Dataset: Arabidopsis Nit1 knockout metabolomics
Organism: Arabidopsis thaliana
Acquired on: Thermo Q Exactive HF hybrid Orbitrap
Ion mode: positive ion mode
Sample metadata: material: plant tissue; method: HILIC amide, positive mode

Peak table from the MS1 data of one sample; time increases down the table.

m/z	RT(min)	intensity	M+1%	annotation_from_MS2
62.0603	7.13	2.1e7	2
363.0957	7.19	7.4e6	17
74.0966	7.19	6.0e6	-
146.0602	7.20	6.3e6	10	C9H8NO+
100.0758	7.26	5.9e6	-
138.0551	7.28	1.4e7	8
136.0792	7.29	1.4e8	0	C5H14NOS+
119.0527	7.29	1.6e7	5	C5H11OS+
150.0585	7.29	1.2e7	5	Methionine, C5H11NO2S [M+H]+
137.0825	7.29	8.1e6	2
72.0809	7.29	7.4e6	5
74.0965	7.29	6.4e6	-
100.0758	7.30	5.9e6	-
425.0849	7.36	6.3e6	19
159.0766	7.38	9.7e6	7
219.0268	7.40	1.1e7	7
122.0635	7.40	1.0e7	4	C4H12NOS+
105.0370	7.40	6.3e6	4	C4H9OS+
118.0864	7.41	5.9e6	-
312.1306	7.43	8.2e6	12	C12H18N5O5+
203.0528	7.44	2.3e7	6
74.0965	7.46	7.0e6	-
100.0758	7.46	5.9e6	-
291.1053	7.49	1.1e7	10
307.0793	7.49	7.6e6	12
335.0741	7.49	5.9e6	12
319.1003	7.49	5.3e6	11
241.1549	7.50	5.2e6	12	C12H21N2O3+
146.0925	7.51	4.6e7	5	4-guanidinobutanoic acid, C5H11N3O2 [M+H]+
372.1149	7.53	9.4e6	14	C13H26NO7S2+
210.0619	7.53	8.2e6	7
195.0688	7.53	5.5e6	7
302.1349	7.53	3.5e7	12	C12H20N3O6+
132.1132	7.54	2.2e7	5
115.0867	7.54	8.2e6	6	C5H11N2O+
160.0792	7.54	6.3e6	8
100.0758	7.55	5.6e6	-
117.0740	7.58	5.5e6	-
90.9768	7.60	7.4e6	-
460.0381	7.61	2.2e7	15
455.0827	7.61	1.6e7	14	Glucoraphanin, C12H23NO10S3 [M+NH4]+
168.0455	7.61	7.7e6	-
482.0201	7.62	4.2e7	15
196.0463	7.62	3.7e7	6	C6H14NO2S2+
358.0993	7.62	3.2e7	13
438.0561	7.62	1.9e7	14	Glucoraphanin, C12H23NO10S3 [M+H]+
380.0812	7.62	1.1e7	14	C12H23NNaO7S2+
178.0357	7.62	7.3e6	6	sulforaphane, C6H11NOS2 [M+H]+
155.1741	7.63	1.5e8	6
118.0863	7.64	1.5e7	6
165.1315	7.64	7.6e7	6
117.0740	7.64	1.1e7	2
132.0479	7.64	9.1e6	6	C5H10NOS+
203.0528	7.64	8.4e6	7
130.0864	7.64	5.9e6	6	C6H12NO2+
324.0937	7.65	2.1e8	13	C12H22NO5S2+
116.0707	7.65	2.1e8	0
321.1160	7.65	5.2e7	12
104.0707	7.65	8.0e6	5	C4H10NO2+
146.0635	7.66	1.1e8	6	C6H12NOS+
70.0653	7.66	8.0e6	-
74.0965	7.66	8.2e6	5
100.0758	7.66	7.0e6	-
153.1585	7.68	3.1e8	7
277.0897	7.68	6.3e7	10
233.0634	7.68	5.8e7	7
152.1524	7.68	9.4e6	15
305.1421	7.68	9.2e6	10
261.1160	7.69	1.9e7	10
293.0636	7.69	8.3e6	8
100.0758	7.70	7.4e6	-
217.0896	7.71	2.1e7	8
134.0812	7.73	7.0e6	6	C5H12NO3+
116.0707	7.75	5.2e6	-
310.0780	7.76	5.1e7	12
122.0813	7.79	6.6e6	4
124.0394	7.82	1.5e7	6
270.0975	7.83	9.8e7	13	C12H16NO6+
134.0813	7.83	7.7e6	5	C5H12NO3+
100.0758	7.85	7.3e6	-
158.0272	7.85	5.2e6	-
256.0818	7.86	1.5e7	12
292.1329	7.86	6.2e6	14	C11H22N3O4S+
100.0758	7.90	7.4e6	-
146.0635	7.92	1.9e7	-	C6H12NOS+
146.0635	7.95	1.8e7	-	C6H12NOS+
269.1842	7.95	6.7e6	9
135.0956	7.96	2.5e8	0
90.0550	7.96	9.3e7	0
93.0739	7.96	1.2e7	-
136.0990	7.96	9.3e6	10
90.0551	7.97	2.1e8	0
93.0739	7.97	3.3e7	3
91.0584	7.97	7.0e6	12
217.1298	7.98	2.4e7	8
90.0551	7.99	1.8e8	0
132.0657	7.99	2.9e7	7
161.0922	8.04	1.9e7	6	C6H13N2O3+
323.0743	8.04	1.0e7	11
307.1003	8.05	3.6e7	11
413.0552	8.05	1.3e7	14
263.0741	8.08	3.2e7	8
279.0480	8.08	6.2e6	7
129.0659	8.11	2.2e7	5	C5H9N2O2+
175.1079	8.13	5.2e7	7
120.0656	8.13	2.7e8	0	C4H10NO3+
206.1026	8.13	9.2e7	9	C8H16NO5+
102.0551	8.13	4.1e7	4
121.0689	8.13	1.3e7	2
74.0601	8.14	2.2e7	3
210.0763	8.14	7.2e6	10
100.0758	8.15	7.7e6	-
205.1186	8.15	5.4e6	10	C8H17N2O4+
233.0635	8.17	1.5e7	7
146.0636	8.17	1.2e7	-	C6H12NOS+
134.0813	8.21	7.1e6	5
256.0817	8.25	2.0e8	13
124.0395	8.25	4.7e7	6
146.0635	8.25	9.9e6	-	C6H12NOS+
100.0758	8.25	7.6e6	-
76.0394	8.26	5.3e6	6
175.1079	8.27	3.1e7	7
142.0977	8.27	1.6e7	6	Histidinol, C6H11N3O [M+H]+
76.0394	8.27	1.2e7	3
100.0758	8.28	7.4e6	-
418.1559	8.30	1.7e7	16	C14H28NO13+
366.1092	8.30	6.4e6	-
305.1346	8.30	4.8e7	13	C12H21N2O7+
85.0285	8.30	1.8e7	5
247.1291	8.30	8.3e6	10
360.1504	8.32	1.9e8	13
325.1132	8.32	2.3e7	14
127.0391	8.32	2.1e7	7
145.0497	8.32	1.8e7	8
97.0285	8.32	1.6e7	5
343.1239	8.32	9.1e6	14
180.0868	8.32	9.0e6	5
163.0602	8.32	8.2e6	7
342.1399	8.32	7.1e6	12	C12H24NO10+
289.0920	8.32	6.9e6	14	C12H17O8+
198.0974	8.32	5.1e6	6
365.1058	8.33	4.8e7	-
162.0762	8.33	1.6e7	6
381.0798	8.33	1.2e7	13
292.1329	8.33	6.4e6	12	C11H22N3O4S+
100.0758	8.35	7.2e6	-
194.0848	8.36	5.5e7	7
226.0713	8.37	7.0e6	12	C10H12NO5+
293.1169	8.37	8.8e6	11	C11H21N2O5S+
337.1109	8.39	4.7e7	12
353.0849	8.39	1.0e7	9
332.1555	8.39	8.6e6	11	C11H26NO10+
256.1294	8.40	8.7e6	12	C11H18N3O4+
191.1028	8.40	4.3e7	7
100.0758	8.41	7.6e6	-
205.1186	8.43	1.1e7	8	C8H17N2O4+
166.0535	8.43	7.7e6	5	Methionine sulfoxide, C5H11NO3S [M+H]+
147.0764	8.44	2.0e8	-
145.1450	8.44	1.2e8	0	C6H17N4+
146.1483	8.44	7.4e6	3
247.0580	8.46	1.3e7	7
393.1273	8.46	5.9e6	15
258.1103	8.47	9.8e8	9
147.0765	8.47	9.5e8	6
130.0500	8.47	4.5e8	5	C5H8NO3+
84.0445	8.47	4.6e7	4
515.2134	8.47	1.1e7	25	C16H41N2O12P2+
64.5261	8.47	1.0e7	-
101.0711	8.47	9.6e6	2
64.5272	8.47	7.1e6	-
148.0738	8.47	6.8e6	-
104.1071	8.48	7.7e6	4	C5H14NO+
135.0813	8.48	6.4e6	-
131.0533	8.49	2.2e7	2
152.1079	8.49	1.8e7	6
131.0533	8.54	1.0e7	-
177.0620	8.54	9.0e6	4	C4H8N4O4 [M+H]+
60.0447	8.54	6.5e6	4
106.0500	8.54	9.9e7	3	C3H7NO3 [M+H]+
199.0440	8.54	1.2e7	4
169.0585	8.58	8.0e6	5	C5H10N2O3 [M+Na]+
84.0445	8.59	7.7e6	-
293.0846	8.59	7.6e6	10
100.0758	8.60	7.5e6	-
158.0271	8.60	5.5e6	8
133.0609	8.62	3.2e8	0
87.0554	8.62	1.7e7	4
134.0641	8.62	1.5e7	2
116.0344	8.62	1.4e7	4	C4H6NO3+
171.0168	8.62	8.8e6	5
155.0428	8.64	4.8e7	4
365.1059	8.64	6.3e6	16
84.0445	8.65	2.9e7	-
385.1293	8.65	1.2e7	16	S-adenosylhomocysteine, C14H20N6O5S [M+H]+
100.0758	8.65	7.6e6	-
148.0605	8.67	1.0e9	6	glutamic acid, C5H9NO4 [M+H]+
84.0445	8.67	6.1e7	5
151.0793	8.67	1.9e7	6
130.0500	8.67	1.8e8	5	C5H8NO3+
102.0551	8.67	3.6e7	5
286.0924	8.67	1.7e7	11	C12H16NO7+
170.0425	8.67	8.1e6	5
176.1031	8.70	4.9e8	7
159.0765	8.70	1.8e8	6	C6H11N2O3+
198.0851	8.72	4.0e7	7
214.0592	8.72	1.7e7	8
351.1991	8.72	1.4e7	13	C12H27N6O6+
102.0551	8.72	8.4e6	-
373.1810	8.72	7.0e6	9	C12H26N6NaO6+
188.1759	8.75	4.6e7	9	N1-Acetylspermidine, C9H21N3O [M+H]+
216.0634	8.75	9.3e6	6
100.0758	8.75	7.9e6	-
217.1549	8.77	6.4e6	10	C10H21N2O3+
309.1296	8.79	5.4e6	13	C11H21N2O8+
203.1506	8.79	1.4e7	8	C8H19N4O2+
365.1060	8.79	9.6e6	13
321.1297	8.79	8.6e6	12	C12H21N2O8+
188.1760	8.82	8.8e7	10
114.1027	8.82	5.6e7	9
131.1292	8.83	1.4e9	0	C5H15N4+
114.1027	8.83	9.5e7	5
132.1324	8.83	7.6e7	3
324.2470	8.83	2.9e7	11
132.1263	8.83	2.1e7	5
297.2280	8.83	7.3e6	7
72.0809	8.84	9.6e6	5
203.1506	8.87	8.4e6	8
100.0758	8.90	8.1e6	-
161.1398	8.92	9.0e6	6	C6H17N4O+
146.0636	8.92	5.5e6	-	C6H12NOS+
174.1603	8.96	6.5e7	8	C8H20N3O+
219.0978	8.97	8.7e6	9
308.0914	8.98	9.4e7	10
330.0734	9.00	1.1e7	11
251.0699	9.01	5.7e6	8	gamma-Glutamylcysteine, C8H14N2O5S [M+H]+
244.0931	9.05	4.7e7	10
357.2501	9.05	9.0e6	19
179.1286	9.06	1.9e7	19
321.1296	9.07	8.6e6	13	C12H21N2O8+
185.1287	9.07	7.2e6	19
175.1443	9.10	6.1e7	9	C8H19N2O2+
189.1350	9.12	3.0e7	6	C7H17N4O2+
147.0766	9.12	1.2e7	5
130.0500	9.12	8.6e6	5
274.0900	9.13	5.9e6	8	C9H17NNaO7+
137.0638	9.14	9.6e6	4
134.0449	9.14	8.1e7	0	C4H7NO4 [M+H]+
88.0395	9.14	7.2e6	3
189.1599	9.15	4.2e8	10	C9H21N2O2+
116.0344	9.15	5.2e6	5	C4H6NO3+
72.0809	9.17	1.8e7	7
246.1816	9.18	4.2e7	11	C11H24N3O3+
72.0809	9.19	3.0e7	4
89.1075	9.19	2.5e7	5
439.1428	9.19	1.8e7	17
72.0809	9.21	2.7e7	-
161.1286	9.24	2.2e7	7	N-Methyllysine, C7H16N2O2 [M+H]+
184.0735	9.28	1.5e8	5	C5H15NO4P [M]+
367.1398	9.28	2.0e7	11	C10H29N2O8P2+
158.0272	9.28	5.8e6	-
164.0741	9.32	2.1e8	6
102.0551	9.32	7.0e7	4	C4H8NO2+
100.0758	9.35	7.6e6	-
170.0926	9.36	1.6e7	7	C7H12N3O2+
156.0769	9.36	6.8e7	6	C6H9N3O2 [M+H]+
360.1505	9.36	2.2e7	13
365.1059	9.36	9.9e6	13
110.0714	9.36	5.7e6	6	C5H8N3+
234.1815	9.39	1.4e7	11	C10H24N3O3+
100.0758	9.39	7.4e6	6
175.1192	9.41	2.3e8	6
358.1854	9.41	2.3e7	11
367.1398	9.48	8.0e6	11	C10H29N2O8P2+
130.0864	9.49	1.3e7	6	C6H12NO2+
147.1129	9.49	4.8e7	7
355.1551	9.50	5.6e6	14
133.0973	9.54	1.9e7	5
116.0707	9.54	1.2e7	5	C5H10NO2+
100.0758	9.61	7.6e6	-
435.1371	9.63	8.7e6	17
399.1450	9.65	5.6e7	17	S-adenosyl-L-methionine, C15H22N6O5S [M+H]+
421.1214	9.69	7.1e6	17
110.0088	9.81	1.6e8	14
153.0329	9.81	3.2e7	-
158.0272	9.81	5.5e6	-
128.0194	9.82	9.5e7	14
241.9999	9.82	4.2e7	25
82.5372	9.82	3.2e7	-
223.9893	9.82	2.1e7	24
91.5425	9.82	5.2e6	-
337.9698	9.83	9.2e6	-
94.0452	9.84	2.8e7	1
123.0405	9.84	8.9e6	6
151.0354	9.84	3.0e8	1
265.0160	9.84	8.7e7	29
152.0359	9.84	3.3e7	9
169.0460	9.84	2.1e7	-
355.9804	9.84	1.1e7	-
192.0620	9.84	8.7e6	10
423.9553	9.84	8.6e6	-
378.9965	9.84	6.2e6	-
425.9529	9.84	5.2e6	43
424.9565	9.84	5.2e6	-
82.5372	9.87	2.5e7	-
110.0088	9.87	1.4e8	9
94.0452	9.89	2.2e7	1
100.0758	9.93	7.6e6	-
82.5372	9.94	1.1e7	-
112.1121	9.97	1.6e7	-
72.0809	9.97	6.5e6	-
146.1653	9.99	8.8e8	8	spermidine, C7H19N3 [M+H]+
129.1387	9.99	5.8e7	7	C7H17N2+
112.1122	9.99	2.0e7	8
147.1627	9.99	9.3e6	8
72.0809	9.99	8.6e6	5
128.0194	10.01	1.9e7	-
112.0064	10.01	5.7e6	-
110.0088	10.05	1.3e7	-
128.0194	10.05	9.0e6	-
100.0758	10.13	8.0e6	-
129.1387	10.14	4.3e7	7	C7H17N2+
112.1122	10.14	1.4e7	7	C7H14N+
90.5260	10.14	1.2e7	-
72.0809	10.14	6.1e6	4
146.1653	10.14	6.5e8	8	spermidine, C7H19N3 [M+H]+
79.0180	10.14	1.1e7	-
147.1626	10.14	6.7e6	7
84.9598	10.15	1.2e8	1
102.0340	10.15	1.2e7	-
111.0392	10.15	1.1e7	-
214.9178	10.16	8.0e7	3
232.9285	10.16	4.2e7	3
362.8865	10.16	1.8e7	5
72.0809	10.16	7.1e6	3
250.9390	10.16	6.1e6	3
167.0130	10.17	1.9e8	5
255.9444	10.17	1.1e8	6
296.9711	10.17	4.1e7	7
385.9024	10.17	3.6e7	8
185.0236	10.17	1.5e7	-
102.0340	10.17	1.3e7	-
329.9286	10.17	7.6e6	4
208.0396	10.17	7.3e6	-
515.8604	10.17	7.0e6	12
426.9291	10.17	6.1e6	9
341.4368	10.17	6.0e6	-
394.9077	10.17	5.9e6	9
102.9704	10.17	5.2e6	-
125.9864	10.18	2.9e8	3
143.9970	10.18	5.0e7	3
273.9550	10.18	4.7e7	5
90.5260	10.18	2.3e7	-
99.5313	10.18	2.0e7	-
474.8338	10.18	1.4e7	9
403.9131	10.18	1.0e7	10
129.9791	10.18	6.4e6	-
492.8444	10.18	5.7e6	12
344.8759	10.18	2.1e7	7
88.0233	10.18	7.6e6	-
70.0127	10.18	5.6e6	-
218.9749	10.19	7.7e6	-
126.9897	10.20	8.7e6	-
84.9598	10.20	1.1e8	-
129.1387	10.24	1.1e7	-	C7H17N2+
126.9897	10.26	5.6e6	-
143.9970	10.28	2.7e7	-
90.5260	10.28	7.8e6	-
99.5313	10.29	7.5e6	-
84.9598	10.30	7.9e7	-
84.9598	10.33	4.7e7	-
100.0758	10.35	8.4e6	-
84.9599	10.37	2.8e7	-
129.1387	10.40	5.8e6	-	C7H17N2+
100.0758	10.49	8.0e6	-
100.0758	11.18	8.0e6	-
100.0758	11.37	8.1e6	-
231.1165	11.64	1.4e7	11
158.0272	11.64	6.6e6	-
100.0758	11.82	8.0e6	-
100.0759	12.08	7.8e6	-
100.0759	12.30	7.9e6	-
100.0758	12.35	8.3e6	-
158.0272	12.35	6.1e6	-
100.0759	12.47	7.8e6	-
158.0272	12.56	5.6e6	-
100.0758	12.80	7.9e6	-
100.0758	12.98	8.5e6	-
100.0759	13.01	7.8e6	-
100.0759	13.07	7.9e6	-
158.0272	13.20	5.3e6	-
100.0758	13.26	8.4e6	-
100.0758	13.29	8.0e6	-
100.0759	13.40	7.6e6	-
100.0759	13.43	8.3e6	0
100.0759	13.47	8.3e6	-
158.0272	13.50	5.3e6	-
100.0758	13.50	8.4e6	-
158.0272	13.59	5.1e6	-
100.0758	13.60	8.6e6	6
100.0758	13.67	8.3e6	-
